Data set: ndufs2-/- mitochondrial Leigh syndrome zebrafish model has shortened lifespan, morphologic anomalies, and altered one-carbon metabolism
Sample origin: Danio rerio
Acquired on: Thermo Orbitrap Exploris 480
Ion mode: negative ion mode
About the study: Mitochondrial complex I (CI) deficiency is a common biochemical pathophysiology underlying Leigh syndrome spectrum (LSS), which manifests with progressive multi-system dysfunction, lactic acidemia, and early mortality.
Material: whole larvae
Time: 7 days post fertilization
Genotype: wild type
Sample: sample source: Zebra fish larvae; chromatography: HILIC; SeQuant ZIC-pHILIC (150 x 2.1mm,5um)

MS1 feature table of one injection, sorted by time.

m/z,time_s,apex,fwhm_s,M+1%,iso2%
745.524,100,3.9e5,7,-,-
1019.634,100,3.2e5,7,-,-
450.264,100,3.2e5,6,-,-
556.327,100,2.9e5,20,-,-
976.647,100,2.8e5,13,-,-
373.280,100,2.7e5,17,-,-
524.315,100,2.6e5,24,-,-
88.041,100,2.5e5,73,-,-
228.034,102,1.5e6,17,-,-
524.314,102,7.3e5,10,-,-
788.547,102,6.0e5,13,-,-
760.515,102,4.1e5,14,-,-
282.253,102,3.5e5,62,-,-
504.311,102,3.2e5,14,-,-
329.249,102,1.7e5,19,-,-
431.252,102,1.7e5,14,-,-
282.081,103,1.9e6,14,-,-
135.046,103,1.3e6,14,16,-
480.301,103,7.4e5,13,-,-
206.083,103,5.1e5,11,-,-
744.568,103,3.5e5,27,-,-
775.563,103,2.6e5,19,-,-
732.443,103,1.6e5,9,-,-
270.253,103,1.4e5,17,-,-
447.193,105,5.7e5,14,-,-
492.347,105,5.5e5,60,-,-
171.139,105,2.8e5,29,-,-
626.348,105,2.3e5,14,-,-
134.895,105,2.1e5,14,-,-
466.322,105,2.1e5,11,-,-
127.015,105,1.4e5,10,-,-
157.124,106,3.6e5,190,-,-
519.261,106,3.2e5,16,-,-
257.240,106,2.3e5,9,-,-
578.288,106,2.2e5,29,-,-
480.327,106,1.9e5,10,-,-
270.216,106,1.4e5,34,-,-
563.260,106,1.2e5,16,-,-
167.072,106,1.2e5,36,-,-
582.379,108,1.6e6,20,39,-
